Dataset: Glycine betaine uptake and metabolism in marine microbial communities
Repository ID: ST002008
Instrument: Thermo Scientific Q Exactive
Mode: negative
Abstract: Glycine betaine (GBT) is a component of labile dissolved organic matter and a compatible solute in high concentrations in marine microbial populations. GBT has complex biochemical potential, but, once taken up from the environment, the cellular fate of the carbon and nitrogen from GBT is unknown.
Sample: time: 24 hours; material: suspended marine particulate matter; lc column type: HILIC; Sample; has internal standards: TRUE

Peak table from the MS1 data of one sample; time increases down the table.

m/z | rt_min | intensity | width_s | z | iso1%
118.008 | 17.19 | 1.2e5 | 21 | - | -
121.040 | 17.21 | 1.8e5 | 20 | - | -
118.941 | 17.21 | 9.9e4 | 9 | - | -
171.138 | 17.22 | 1.4e5 | 15 | - | -
60.967 | 17.25 | 2.1e5 | 9 | - | -
289.897 | 17.25 | 1.5e5 | 19 | - | -
99.019 | 17.25 | 1.4e5 | 24 | - | -
146.024 | 17.25 | 9.4e4 | 8 | - | -
87.019 | 17.27 | 1.1e5 | 10 | - | -
90.009 | 17.29 | 1.9e5 | 15 | - | -
93.008 | 17.29 | 1.6e5 | 14 | - | -
88.003 | 17.29 | 1.5e5 | 22 | - | -
166.957 | 17.29 | 1.2e5 | 5 | - | -
211.917 | 17.29 | 1.2e5 | 10 | - | -
186.078 | 17.30 | 2.7e5 | 8 | - | -
272.924 | 17.30 | 2.0e5 | 16 | - | -
187.062 | 17.30 | 1.6e5 | 10 | - | -
173.046 | 17.30 | 1.2e5 | 9 | - | -
121.051 | 17.32 | 4.3e5 | 24 | - | -
160.051 | 17.32 | 1.3e5 | 7 | - | -
118.040 | 17.33 | 4.2e5 | 16 | - | -
312.902 | 17.35 | 1.6e5 | 44 | - | -
116.933 | 17.35 | 1.3e5 | 12 | - | -
257.412 | 17.35 | 1.0e5 | 4 | - | -
236.915 | 17.36 | 1.9e5 | 53 | - | -
112.998 | 17.36 | 1.2e5 | 9 | - | -
348.870 | 17.36 | 1.2e5 | 9 | - | -
61.005 | 17.38 | 2.2e5 | 17 | - | -
129.091 | 17.38 | 1.4e5 | 31 | - | -
211.917 | 17.40 | 1.6e5 | 12 | - | -
117.018 | 17.40 | 1.4e5 | 49 | - | -
264.900 | 17.41 | 2.7e5 | 9 | - | -
286.889 | 17.41 | 2.6e5 | 22 | - | -
84.008 | 17.43 | 1.8e5 | 29 | - | -
338.897 | 17.43 | 1.2e5 | 5 | - | -
222.930 | 17.43 | 1.0e5 | 8 | - | -
129.055 | 17.44 | 1.0e5 | 11 | - | -
134.035 | 17.48 | 5.8e5 | 5 | - | -
112.985 | 17.48 | 1.3e5 | 8 | - | -
315.883 | 17.48 | 1.0e5 | 8 | - | -
172.062 | 17.49 | 1.5e5 | 13 | - | -
98.966 | 17.52 | 1.8e5 | 69 | - | -
198.078 | 17.52 | 1.6e5 | 14 | - | -
60.957 | 17.54 | 3.4e5 | 32 | - | -
223.925 | 17.54 | 1.2e5 | 8 | - | -
253.903 | 17.57 | 2.2e5 | 41 | - | -
227.947 | 17.57 | 1.3e5 | 5 | - | -
116.927 | 17.59 | 3.9e5 | 17 | - | -
144.056 | 17.59 | 1.4e5 | 6 | - | -
61.999 | 17.60 | 2.2e5 | 14 | - | -
101.023 | 17.65 | 1.8e5 | 74 | - | -
339.904 | 17.65 | 1.3e5 | 10 | - | -
248.922 | 17.65 | 1.3e5 | 10 | - | -
280.906 | 17.66 | 3.8e5 | 170 | - | -
84.008 | 17.66 | 1.6e5 | 26 | - | -
171.138 | 17.66 | 1.3e5 | 17 | - | -
137.940 | 17.68 | 2.2e5 | 21 | - | -
264.900 | 17.68 | 1.4e5 | 7 | - | -
112.998 | 17.70 | 1.3e5 | 17 | - | -
249.970 | 17.70 | 1.3e5 | 14 | - | -
96.969 | 17.71 | 4.5e5 | 30 | - | -
112.984 | 17.71 | 1.8e5 | 21 | - | -
328.879 | 17.71 | 1.4e5 | 11 | - | -
256.911 | 17.73 | 3.8e5 | 19 | - | -
166.957 | 17.73 | 1.2e5 | 9 | - | -
118.040 | 17.76 | 5.3e5 | 4 | - | -
171.067 | 17.76 | 4.6e5 | 4 | - | -
105.045 | 17.76 | 4.5e5 | 5 | - | -
146.071 | 17.76 | 1.8e5 | 15 | - | -
216.089 | 17.76 | 1.7e5 | 6 | - | -
93.008 | 17.76 | 1.6e5 | 18 | - | -
198.078 | 17.76 | 1.5e5 | 6 | - | -
133.040 | 17.76 | 1.4e5 | 8 | - | -
306.885 | 17.76 | 8.7e4 | 7 | - | -
190.073 | 17.78 | 1.6e5 | 6 | - | -
149.046 | 17.78 | 1.5e5 | 6 | - | -
146.024 | 17.78 | 1.0e5 | 6 | - | -
118.008 | 17.81 | 1.2e5 | 20 | - | -
172.976 | 17.82 | 2.2e5 | 79 | - | -
288.887 | 17.84 | 1.4e5 | 20 | - | -
101.034 | 17.84 | 8.8e4 | 15 | - | -
88.003 | 17.85 | 1.1e5 | 14 | - | -
203.928 | 17.87 | 2.0e5 | 16 | - | -
264.899 | 17.89 | 1.0e5 | 7 | - | -
262.908 | 17.90 | 3.1e5 | 27 | - | -
412.849 | 17.90 | 1.3e5 | 9 | - | -
297.886 | 17.92 | 1.2e5 | 14 | - | -
122.035 | 17.93 | 5.8e5 | 9 | - | -
107.024 | 17.93 | 4.7e5 | 4 | - | -
138.066 | 17.93 | 2.7e5 | 8 | - | -
137.035 | 17.93 | 1.7e5 | 9 | - | -
166.062 | 17.93 | 1.7e5 | 6 | - | -
248.922 | 17.93 | 1.6e5 | 9 | - | -
100.039 | 17.93 | 1.6e5 | 16 | - | -
272.924 | 17.95 | 1.9e5 | 31 | - | -
312.902 | 17.95 | 1.1e5 | 11 | - | -
286.889 | 17.96 | 2.3e5 | 24 | - | -
177.077 | 17.96 | 1.7e5 | 6 | - | -
161.046 | 17.96 | 1.3e5 | 6 | - | -
166.054 | 17.96 | 1.1e5 | 16 | - | -
227.950 | 17.98 | 2.4e5 | 18 | - | -
105.935 | 17.98 | 1.5e5 | 11 | - | -
116.024 | 18.00 | 1.7e5 | 11 | - | -
338.896 | 18.00 | 1.1e5 | 13 | - | -
236.915 | 18.03 | 1.3e5 | 8 | - | -
249.970 | 18.03 | 1.3e5 | 9 | - | -
188.939 | 18.03 | 1.1e5 | 13 | - | -
129.091 | 18.03 | 1.0e5 | 10 | - | -
227.916 | 18.04 | 1.3e5 | 38 | - | -
339.904 | 18.04 | 9.8e4 | 13 | - | -
289.897 | 18.06 | 1.9e5 | 34 | - | -
184.937 | 18.07 | 2.0e5 | 24 | - | -
187.062 | 18.09 | 2.6e5 | 4 | - | -
144.056 | 18.09 | 2.4e5 | 26 | - | -
201.078 | 18.09 | 2.2e5 | 5 | - | -
160.051 | 18.09 | 1.9e5 | 27 | - | -
119.024 | 18.09 | 1.4e5 | 26 | - | -
157.012 | 18.09 | 7.9e4 | 6 | - | -
294.877 | 18.11 | 1.4e5 | 7 | - | -
309.893 | 18.11 | 1.4e5 | 7 | - | -
304.921 | 18.11 | 1.1e5 | 13 | - | -
135.944 | 18.12 | 4.5e5 | 62 | - | -
132.983 | 18.14 | 2.6e5 | 78 | - | -
206.952 | 18.14 | 1.6e5 | 24 | - | -
87.019 | 18.14 | 1.4e5 | 22 | - | -
265.910 | 18.15 | 1.3e5 | 7 | - | -
61.027 | 18.17 | 2.9e5 | 30 | - | -
188.954 | 18.19 | 3.0e5 | 73 | - | -
85.028 | 18.19 | 1.3e5 | 6 | - | -
312.902 | 18.20 | 1.2e5 | 4 | - | -
125.899 | 18.20 | 8.5e4 | 7 | - | -
114.935 | 18.22 | 2.0e5 | 28 | - | -
112.985 | 18.22 | 1.3e5 | 18 | - | -
92.049 | 18.23 | 1.8e5 | 171 | - | -
138.019 | 18.23 | 1.3e5 | 12 | - | -
185.082 | 18.23 | 9.9e4 | 7 | - | -
108.019 | 18.25 | 6.2e5 | 6 | - | -
124.051 | 18.25 | 6.2e5 | 4 | - | -
120.056 | 18.25 | 6.1e5 | 5 | - | -
95.024 | 18.25 | 6.0e5 | 8 | - | -
130.040 | 18.25 | 5.8e5 | 7 | - | -
175.062 | 18.25 | 5.8e5 | 5 | - | -
171.067 | 18.25 | 5.7e5 | 4 | - | -
157.051 | 18.25 | 5.6e5 | 8 | - | -
159.067 | 18.25 | 5.5e5 | 4 | - | -
133.051 | 18.25 | 5.3e5 | 8 | - | -
90.009 | 18.25 | 5.3e5 | 9 | - | -
82.040 | 18.25 | 5.3e5 | 4 | - | -
65.997 | 18.25 | 5.2e5 | 7 | - | -
149.046 | 18.25 | 4.6e5 | 5 | - | -
123.055 | 18.25 | 4.4e5 | 7 | - | -
121.040 | 18.25 | 4.3e5 | 9 | - | -
125.035 | 18.25 | 4.2e5 | 7 | - | -
186.078 | 18.25 | 4.0e5 | 8 | - | -
147.067 | 18.25 | 3.7e5 | 6 | - | -
99.019 | 18.25 | 3.6e5 | 4 | - | -
202.073 | 18.25 | 3.1e5 | 9 | - | -
93.008 | 18.25 | 2.9e5 | 25 | - | -
116.024 | 18.25 | 2.9e5 | 11 | - | -
152.046 | 18.25 | 2.8e5 | 11 | - | -
160.051 | 18.25 | 2.8e5 | 16 | - | -
111.019 | 18.25 | 2.7e5 | 11 | - | -
187.062 | 18.25 | 2.6e5 | 16 | - | -
61.004 | 18.25 | 2.5e5 | 23 | - | -
146.072 | 18.25 | 2.3e5 | 18 | - | -
137.035 | 18.25 | 2.3e5 | 7 | - | -
94.029 | 18.25 | 2.1e5 | 4 | - | -
117.018 | 18.25 | 1.9e5 | 115 | - | -
113.035 | 18.25 | 1.8e5 | 9 | - | -
114.019 | 18.25 | 1.5e5 | 26 | - | -
72.008 | 18.25 | 1.5e5 | 37 | - | -
134.981 | 18.25 | 7.7e4 | 8 | - | -
61.017 | 18.26 | 4.2e5 | 22 | - | -
304.921 | 18.26 | 1.3e5 | 10 | - | -
88.003 | 18.26 | 1.3e5 | 8 | - | -
294.877 | 18.26 | 1.0e5 | 8 | - | -
100.003 | 18.26 | 9.7e4 | 8 | - | -
129.055 | 18.28 | 1.0e5 | 12 | - | -
253.903 | 18.31 | 1.6e5 | 12 | - | -
289.897 | 18.33 | 1.4e5 | 14 | - | -
118.008 | 18.36 | 1.5e5 | 8 | - | -
265.910 | 18.39 | 1.4e5 | 12 | - | -
211.917 | 18.39 | 1.1e5 | 15 | - | -
206.952 | 18.39 | 1.0e5 | 13 | - | -
181.958 | 18.39 | 9.5e4 | 12 | - | -
121.051 | 18.41 | 5.2e5 | 8 | - | -
171.067 | 18.41 | 3.9e5 | 8 | - | -
139.050 | 18.41 | 1.2e5 | 7 | - | -
172.062 | 18.42 | 1.4e5 | 10 | - | -
286.889 | 18.42 | 1.3e5 | 7 | - | -
109.941 | 18.42 | 1.2e5 | 4 | - | -
119.024 | 18.42 | 1.2e5 | 6 | - | -
105.935 | 18.44 | 1.5e5 | 31 | - | -
238.949 | 18.45 | 3.0e5 | 18 | - | -
277.890 | 18.45 | 1.6e5 | 8 | - | -
165.019 | 18.45 | 1.4e5 | 19 | - | -
210.078 | 18.45 | 1.2e5 | 7 | - | -
257.412 | 18.45 | 1.0e5 | 8 | - | -
166.061 | 18.45 | 9.8e4 | 9 | - | -
101.023 | 18.47 | 2.1e5 | 66 | - | -
